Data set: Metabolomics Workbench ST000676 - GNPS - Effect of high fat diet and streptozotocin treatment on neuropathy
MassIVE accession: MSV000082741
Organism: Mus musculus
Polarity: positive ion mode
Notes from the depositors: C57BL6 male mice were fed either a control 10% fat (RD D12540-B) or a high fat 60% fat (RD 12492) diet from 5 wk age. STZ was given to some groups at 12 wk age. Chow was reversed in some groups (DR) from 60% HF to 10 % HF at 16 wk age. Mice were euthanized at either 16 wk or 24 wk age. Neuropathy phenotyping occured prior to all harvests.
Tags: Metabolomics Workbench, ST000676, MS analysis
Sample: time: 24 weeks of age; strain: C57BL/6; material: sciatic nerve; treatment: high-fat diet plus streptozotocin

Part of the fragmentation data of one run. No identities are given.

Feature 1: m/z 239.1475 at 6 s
# Big peaks, > 30 %
163.0739; 239.1440; 105.0327
# Mid-size peaks, 10–30 %
197.0913; 222.1454
# Small peaks, ≤ 10 %
180.9771; 59.0510; 221.1625; 221.1819; 221.1230; 89.0582; 77.0374; 222.1587; 123.0413; 224.1274; 183.1163; 137.1068; 133.0881; 127.0492; 84.0824; 128.0295; 154.0928

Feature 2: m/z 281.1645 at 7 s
# Big peaks, > 30 %
151.0270; 150.0256; 149.0224; 281.1640
# Mid-size peaks, 10–30 %
207.0906
# Small peaks, ≤ 10 %
206.0885; 205.0842; 121.0275

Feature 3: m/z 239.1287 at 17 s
# Big peaks, > 30 %
163.0719; 105.0322
# Mid-size peaks, 10–30 %
59.0502
# Small peaks, ≤ 10 %
221.1523; 180.9749; 222.1542; 197.0890; 77.0383; 183.1114; 98.9734; 197.1093; 59.0590; 119.0834; 157.0139; 89.0584; 222.1391; 123.0813; 221.1140; 133.0815

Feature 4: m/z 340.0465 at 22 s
# Big peaks, > 30 %
179.0385; 177.0412; 181.0367
# Mid-size peaks, 10–30 %
287.0425; 88.0639
# Small peaks, ≤ 10 %
71.0378; 285.0471; 234.0410; 232.0431; 90.0607; 340.0440; 73.0341; 196.0665; 338.0455; 305.1672; 105.0895

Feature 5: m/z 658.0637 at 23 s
# Big peaks, > 30 %
292.8786; 294.8705; 112.8946; 136.9399; 114.8919; 270.8253; 218.9412; 234.9136; 276.8998; 316.9176
# Mid-size peaks, 10–30 %
268.8277; 300.9509; 308.8435; 597.9724; 554.8514; 296.8715; 500.6992; 395.9090; 458.8723; 559.8807; 382.9501; 588.8138

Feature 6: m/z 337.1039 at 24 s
# Big peaks, > 30 %
337.1040
# Mid-size peaks, 10–30 %
138.9366; 238.9118; 236.9144
# Small peaks, ≤ 10 %
136.9391; 140.9357; 254.8524; 114.8925; 112.8946; 239.1047; 276.8934; 292.8773; 292.8958; 96.9220; 172.9047; 239.0694; 178.8789

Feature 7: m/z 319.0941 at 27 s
# Big peaks, > 30 %
319.0955; 138.9376
# Mid-size peaks, 10–30 %
136.9392; 220.9410; 236.9154
# Small peaks, ≤ 10 %
218.9415; 274.9090; 234.9153; 220.9028; 94.9304; 122.9236; 176.8722

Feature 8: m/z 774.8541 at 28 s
# Big peaks, > 30 %
676.8130; 594.8716; 578.8887; 676.8657; 714.9316; 589.5140; 316.9206; 425.1415; 714.9904; 496.9080; 414.8968; 339.2918; 714.9667; 715.0250; 218.9389; 316.9510; 659.5741; 532.8348; 234.9252
# Mid-size peaks, 10–30 %
714.8958; 176.8740; 180.9683

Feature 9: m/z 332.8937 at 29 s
# Big peaks, > 30 %
136.9389; 234.9161; 332.8933
# Small peaks, ≤ 10 %
176.8772; 316.2273

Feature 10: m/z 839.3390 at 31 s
# Big peaks, > 30 %
453.1667; 425.1354
# Mid-size peaks, 10–30 %
839.3406

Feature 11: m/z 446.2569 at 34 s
# Big peaks, > 30 %
415.2109; 429.1898; 119.0843; 59.0612
# Mid-size peaks, 10–30 %
135.0796; 281.1402; 105.0680
# Small peaks, ≤ 10 %
309.1350; 129.0537; 60.0650; 295.1133; 387.1909; 411.2716; 429.2715; 147.0640; 133.0623; 387.1643; 121.0633; 411.1852; 397.1949; 69.0342; 107.0844

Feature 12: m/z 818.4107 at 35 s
# Big peaks, > 30 %
415.2115; 432.2383; 818.4138
# Mid-size peaks, 10–30 %
387.1803; 404.2064
# Small peaks, ≤ 10 %
119.0847; 281.1372

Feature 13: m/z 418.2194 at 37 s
# Big peaks, > 30 %
418.2207; 119.0844; 120.0883
# Small peaks, ≤ 10 %
121.0920; 401.2025; 135.0777; 122.0948; 327.1687; 401.2488; 136.0816; 137.0836; 118.0734; 267.1260; 107.0845; 298.1218; 387.1817; 283.1509; 383.3213; 169.0913; 401.1872; 129.0541; 105.0682

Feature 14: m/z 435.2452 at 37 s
# Big peaks, > 30 %
418.2203
# Mid-size peaks, 10–30 %
435.2452; 119.0850; 120.0884
# Small peaks, ≤ 10 %
229.0022; 136.0827; 135.0795; 121.0919; 283.1433; 417.2171; 284.1437; 137.0853; 183.0410

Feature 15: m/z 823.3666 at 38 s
# Big peaks, > 30 %
437.1935; 823.3665
# Mid-size peaks, 10–30 %
409.1600

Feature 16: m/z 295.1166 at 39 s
# Big peaks, > 30 %
133.0636; 295.1191; 277.2145
# Mid-size peaks, 10–30 %
277.1084
# Small peaks, ≤ 10 %
105.0709; 249.2191; 149.0219; 151.0776; 127.0345; 222.1184; 97.0260; 247.0877; 241.1984; 67.0534; 69.0378; 204.1069; 99.0434; 107.0862; 147.1252; 77.0431; 133.0962

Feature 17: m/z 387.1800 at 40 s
# Big peaks, > 30 %
331.1301; 105.0688; 175.0137
# Mid-size peaks, 10–30 %
121.0634
# Small peaks, ≤ 10 %
275.0662; 267.1217; 231.0777; 281.1043

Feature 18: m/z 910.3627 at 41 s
# Big peaks, > 30 %
910.3668; 496.1569; 495.1527; 438.1973; 437.1935
# Small peaks, ≤ 10 %
453.1679; 454.1725; 874.3798

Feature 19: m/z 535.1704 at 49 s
# Big peaks, > 30 %
453.1678; 535.1688
# Mid-size peaks, 10–30 %
475.1488
# Small peaks, ≤ 10 %
437.1927

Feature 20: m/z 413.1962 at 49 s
# Big peaks, > 30 %
413.1983; 133.0632; 279.1218
# Mid-size peaks, 10–30 %
263.1277
# Small peaks, ≤ 10 %
395.1851; 119.0830; 396.3004; 111.0440; 129.0537; 115.0728; 135.0803; 105.0671

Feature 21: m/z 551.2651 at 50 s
# Big peaks, > 30 %
551.2647
# Mid-size peaks, 10–30 %
453.1646; 491.1274
# Small peaks, ≤ 10 %
59.0618; 137.0683; 491.1684; 357.0475; 438.1889; 136.9396

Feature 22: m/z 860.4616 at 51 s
# Big peaks, > 30 %
429.2251; 446.2523
# Mid-size peaks, 10–30 %
415.2094
# Small peaks, ≤ 10 %
675.6322; 432.2385; 119.0846; 133.0987; 453.1687; 437.2012; 438.2046; 454.1643

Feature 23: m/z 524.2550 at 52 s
# Big peaks, > 30 %
451.1635
# Mid-size peaks, 10–30 %
524.2555; 395.1019
# Small peaks, ≤ 10 %
331.1292; 507.2281; 387.1944; 433.1537; 377.0905

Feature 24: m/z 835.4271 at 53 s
# Big peaks, > 30 %
421.2136; 437.1909
# Small peaks, ≤ 10 %
420.1944

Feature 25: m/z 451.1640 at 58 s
# Big peaks, > 30 %
451.1595
# Mid-size peaks, 10–30 %
395.1031; 434.1822; 331.1293
# Small peaks, ≤ 10 %
433.1559; 377.0944; 387.1915; 119.0855; 175.0153; 120.0888; 165.0302; 275.0684; 339.0401; 321.0278; 231.0784; 391.1621; 117.0086; 135.0790; 393.1938; 173.0757; 369.1891; 227.0433

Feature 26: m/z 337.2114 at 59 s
# Big peaks, > 30 %
337.2134; 59.0624
# Small peaks, ≤ 10 %
133.0639; 187.1115; 279.0895; 320.2981

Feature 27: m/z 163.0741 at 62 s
# Big peaks, > 30 %
163.0732; 105.0337; 77.0401
# Small peaks, ≤ 10 %
51.0267; 103.0939; 91.0554; 57.0710

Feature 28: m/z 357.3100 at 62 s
# Big peaks, > 30 %
357.3135; 59.0622; 284.1147; 340.1737
# Mid-size peaks, 10–30 %
340.3543; 228.0466
# Small peaks, ≤ 10 %
256.9601; 190.1349; 322.2424; 296.9640; 340.3648; 339.2088; 283.1087; 89.1113; 338.9645; 322.2008; 196.1003; 130.0740; 88.1121; 341.0817; 339.1763; 316.1805

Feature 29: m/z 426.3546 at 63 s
# Big peaks, > 30 %
285.2430; 409.3140; 88.1135; 409.2010
# Mid-size peaks, 10–30 %
119.0825; 160.1219; 187.1060; 159.1119; 188.1128; 149.0212
# Small peaks, ≤ 10 %
408.2490; 133.0669; 385.1743; 365.1539; 91.0533; 133.0829; 325.0471; 59.0622; 71.0827; 313.1460; 119.0936; 283.1763

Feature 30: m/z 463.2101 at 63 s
# Big peaks, > 30 %
463.2075
# Mid-size peaks, 10–30 %
433.1865; 381.1048; 59.0630
# Small peaks, ≤ 10 %
433.2008; 227.0183; 418.2148; 430.0916; 337.2685; 446.1205; 403.2000; 119.0793; 403.2538; 433.2214; 365.1297; 193.0624; 136.0847; 301.1400; 257.0287; 430.1048; 83.0489; 156.9814

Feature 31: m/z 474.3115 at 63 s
# Big peaks, > 30 %
457.2552; 439.2449; 119.0851; 261.1127; 59.0620; 263.1277; 161.1313
# Mid-size peaks, 10–30 %
135.0787
# Small peaks, ≤ 10 %
397.2014; 305.1748; 323.1852; 133.0627; 111.0439; 177.1231; 377.3293; 415.2077; 133.1006; 281.1383; 129.0567; 159.1173; 60.0645; 456.2750

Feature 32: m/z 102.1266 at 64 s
# Big peaks, > 30 %
60.0462
# Mid-size peaks, 10–30 %
102.1266
# Small peaks, ≤ 10 %
60.0825

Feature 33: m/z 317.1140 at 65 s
# Big peaks, > 30 %
317.1146; 282.2502; 300.2611
# Small peaks, ≤ 10 %
264.2408; 281.2457; 299.2560; 246.2314; 256.9652; 254.2548; 236.2466; 208.1755; 71.0865; 156.1483; 109.1041

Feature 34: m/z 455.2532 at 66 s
# Big peaks, > 30 %
455.2534
# Mid-size peaks, 10–30 %
59.0622
# Small peaks, ≤ 10 %
283.2856; 314.2448; 395.1777; 119.0876; 337.2015; 438.3600

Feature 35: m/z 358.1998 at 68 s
# Big peaks, > 30 %
341.0958; 358.2018
# Mid-size peaks, 10–30 %
256.9633; 173.1317; 309.2033
# Small peaks, ≤ 10 %
149.0215; 313.1388; 341.2158; 205.0830; 323.2635; 229.0480; 281.2319; 277.1967; 119.0898; 59.0631; 88.1109; 135.1174; 91.0536; 152.0583; 313.1540; 133.0631; 211.9627

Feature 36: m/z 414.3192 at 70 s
# Big peaks, > 30 %
397.1999; 263.1268
# Mid-size peaks, 10–30 %
119.0841
# Small peaks, ≤ 10 %
133.0635; 135.0802; 207.0986; 414.3170; 247.1314; 201.1263

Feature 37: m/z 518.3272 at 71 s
# Big peaks, > 30 %
518.3232
# Mid-size peaks, 10–30 %
421.3523; 438.3769; 415.2125; 184.0706
# Small peaks, ≤ 10 %
119.0845; 501.2877; 427.2094; 104.1082; 500.3116; 459.2473; 281.1371; 135.0790; 471.2639; 436.1632; 473.2560; 293.1435; 89.0587; 239.1571; 381.2952; 221.1329; 500.3339

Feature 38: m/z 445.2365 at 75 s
# Big peaks, > 30 %
445.2335
# Mid-size peaks, 10–30 %
59.0628
# Small peaks, ≤ 10 %
363.2032; 400.2481; 400.2807; 365.3367; 348.3147; 200.0858; 399.2582; 428.3040; 428.2106; 102.1271; 386.2367; 316.1762; 316.1875; 315.1944; 428.3846; 325.1585; 119.0838; 236.8607; 368.2715; 199.0739

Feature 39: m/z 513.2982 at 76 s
# Big peaks, > 30 %
513.2981
# Small peaks, ≤ 10 %
454.2287; 59.0636; 453.1730; 454.2545; 410.2455; 71.0614; 453.1579; 99.0932; 328.1949; 133.0827; 496.3871; 327.2118; 146.9840; 89.0595; 328.2197; 379.1139; 59.0866

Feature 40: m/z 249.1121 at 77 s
# Big peaks, > 30 %
133.0636
# Mid-size peaks, 10–30 %
249.1092; 105.0679
# Small peaks, ≤ 10 %
231.1009; 219.1145; 151.0735

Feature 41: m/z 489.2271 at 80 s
# Big peaks, > 30 %
489.2238
# Mid-size peaks, 10–30 %
59.0622; 472.2739
# Small peaks, ≤ 10 %
416.2177; 249.1091; 250.1138; 119.0849; 133.0649; 309.1696; 232.1015; 392.3467; 134.0653; 310.1708; 415.2028; 472.3388; 120.0908; 472.3122; 231.1059; 426.2344; 409.3664; 135.0787; 233.1233

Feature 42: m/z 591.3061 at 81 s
# Big peaks, > 30 %
574.4037; 591.3072
# Mid-size peaks, 10–30 %
292.2340; 448.2675
# Small peaks, ≤ 10 %
133.0849; 291.2313; 177.1122; 247.2021; 89.0597; 336.2617; 248.2094; 574.2354; 447.2510; 573.4001

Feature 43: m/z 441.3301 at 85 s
# Big peaks, > 30 %
441.3304; 340.2083; 348.7236
# Mid-size peaks, 10–30 %
59.0621; 133.0844; 119.0848; 380.9630; 89.0608
# Small peaks, ≤ 10 %
432.8144; 177.1120; 383.3049; 309.2043; 88.1078; 415.2507; 315.1707; 314.2180; 199.1226; 175.0912; 381.1953; 155.1115; 323.1916; 318.2174

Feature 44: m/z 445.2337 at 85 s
# Big peaks, > 30 %
445.2370
# Mid-size peaks, 10–30 %
59.0625; 267.1607
# Small peaks, ≤ 10 %
327.1909; 385.2383; 171.1214; 365.3503; 325.1874; 348.3358; 325.1331; 428.2078; 400.8716; 348.3240; 327.1447; 172.1167; 167.0776; 119.0841; 202.9470

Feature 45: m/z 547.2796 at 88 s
# Big peaks, > 30 %
530.3763; 547.2736
# Mid-size peaks, 10–30 %
404.2379
# Small peaks, ≤ 10 %
292.2342; 133.0856; 403.2357; 291.2303; 529.3693; 248.2090; 184.0723; 89.0592; 165.0905; 177.1114; 59.0614; 335.2655; 247.2041

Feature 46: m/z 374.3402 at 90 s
# Big peaks, > 30 %
59.0613
# Mid-size peaks, 10–30 %
293.2111; 325.2477; 159.1136; 333.2064; 357.3026; 357.2759; 160.1167; 207.1296; 255.2292; 339.2838; 316.2792; 325.2341; 129.0881; 357.2000; 357.2564
# Small peaks, ≤ 10 %
273.1882; 88.1172; 161.1268; 339.2543; 283.2588; 106.0907

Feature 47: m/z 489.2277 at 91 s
# Big peaks, > 30 %
489.2276
# Mid-size peaks, 10–30 %
105.0681; 416.2121; 59.0619; 472.2779
# Small peaks, ≤ 10 %
369.1714; 249.1063; 383.1551; 119.0834; 119.0467; 120.0903; 392.3411; 415.2254; 341.1217; 487.6949; 207.1192; 74.0981; 211.0660; 233.1069; 407.1271; 368.3199; 136.0823

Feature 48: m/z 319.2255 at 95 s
# Big peaks, > 30 %
319.2228
# Mid-size peaks, 10–30 %
59.0614
# Small peaks, ≤ 10 %
191.1828; 133.0614; 213.0876; 149.1268; 240.9838; 301.1565; 185.0966; 117.0715

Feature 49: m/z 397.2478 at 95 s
# Big peaks, > 30 %
397.2478; 59.0615
# Mid-size peaks, 10–30 %
271.1528
# Small peaks, ≤ 10 %
263.1211; 133.0608; 107.0871; 119.0263; 135.0762; 296.1915; 88.1170; 380.2312; 119.0797; 361.3200; 121.0638; 207.0972; 379.3104; 379.1875; 57.0704; 149.0208; 85.1038; 209.1237; 199.1067

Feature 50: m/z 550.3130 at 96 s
# Big peaks, > 30 %
550.3124; 533.2889
# Mid-size peaks, 10–30 %
119.0853; 237.1631; 507.2485; 309.1417; 309.1283; 413.2071
# Small peaks, ≤ 10 %
533.3379; 133.0670; 279.1212; 135.0777; 399.2189; 297.1381; 435.1856; 235.1433; 279.1483

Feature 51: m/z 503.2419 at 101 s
# Big peaks, > 30 %
503.2491
# Mid-size peaks, 10–30 %
340.2912; 460.2503; 59.0626
# Small peaks, ≤ 10 %
406.3558; 444.2728; 164.0063; 119.0862; 120.9637; 486.3598; 459.2482; 105.0674; 268.2555; 360.2152; 415.2114; 443.2595; 486.3236; 339.2828; 423.3890; 249.1217; 362.2630; 362.2822

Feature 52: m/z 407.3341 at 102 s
# Big peaks, > 30 %
239.1464
# Mid-size peaks, 10–30 %
133.0850; 89.0607; 129.1007; 390.3107; 149.0294; 155.0092
# Small peaks, ≤ 10 %
349.2000; 301.1501; 221.1302

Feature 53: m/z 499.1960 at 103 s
# Big peaks, > 30 %
499.1987; 457.1527
# Small peaks, ≤ 10 %
481.3469; 186.0793; 250.9798; 185.0771; 184.0723; 497.5982; 393.1801

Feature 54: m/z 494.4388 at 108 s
# Big peaks, > 30 %
494.4460; 477.2087; 476.2352; 88.1141; 435.1670; 339.2883
# Mid-size peaks, 10–30 %
325.2331; 167.9935; 228.9967; 435.1496; 477.2301; 166.0226; 438.1867; 339.3070; 231.0015; 183.0344; 379.0910; 165.0293
# Small peaks, ≤ 10 %
124.9963; 476.3214; 453.1570; 437.1811

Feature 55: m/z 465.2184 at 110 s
# Big peaks, > 30 %
235.1465; 331.1466; 465.2114
# Mid-size peaks, 10–30 %
220.1236; 237.1629; 313.1352
# Small peaks, ≤ 10 %
223.1503; 197.0770; 225.0643; 299.1176; 119.0855; 281.1127; 406.2505; 301.1373; 167.0607; 205.0995; 59.0602; 131.0860; 259.0158; 222.1419

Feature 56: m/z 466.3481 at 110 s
# Big peaks, > 30 %
236.1503; 407.2668; 407.2852; 408.3250; 235.1455; 238.1673; 332.1440; 221.1291
# Mid-size peaks, 10–30 %
119.0841; 449.3852; 408.3663; 331.1399; 223.1602; 220.1328; 332.1595; 207.1089; 224.1501
# Small peaks, ≤ 10 %
120.0850; 235.1658; 331.1563; 59.0630; 221.1150

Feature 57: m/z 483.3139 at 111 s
# Big peaks, > 30 %
483.3176; 342.2942
# Mid-size peaks, 10–30 %
340.2924; 341.2980; 325.2115; 465.3138
# Small peaks, ≤ 10 %
466.2188; 236.1543; 332.1501; 235.1493; 466.3712; 221.1283; 331.1431; 339.2787; 363.1653; 465.2913; 422.2727; 236.1426; 237.1609; 481.6646; 299.1243; 283.1744

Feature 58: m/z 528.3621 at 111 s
# Big peaks, > 30 %
528.3621
# Mid-size peaks, 10–30 %
469.2894; 487.2019
# Small peaks, ≤ 10 %
353.1372; 104.1098; 415.2013; 425.2643; 328.2092; 345.2962; 161.0226; 219.0561; 511.3256; 511.4308; 329.1911; 475.3909; 470.3819; 387.2902; 339.2899; 511.4019; 328.1926; 133.0860; 86.0963

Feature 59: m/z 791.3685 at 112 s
# Big peaks, > 30 %
513.2128; 457.1523; 791.3652
# Mid-size peaks, 10–30 %
606.5511
# Small peaks, ≤ 10 %
774.5637; 591.3578; 592.3795; 592.3550; 605.5438

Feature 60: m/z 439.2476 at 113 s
# Big peaks, > 30 %
439.2458; 319.1928
# Mid-size peaks, 10–30 %
379.2174
# Small peaks, ≤ 10 %
263.1301; 135.0793; 207.0989; 133.0647; 177.1247; 159.1125; 305.1803; 421.2984; 161.1302; 267.2924
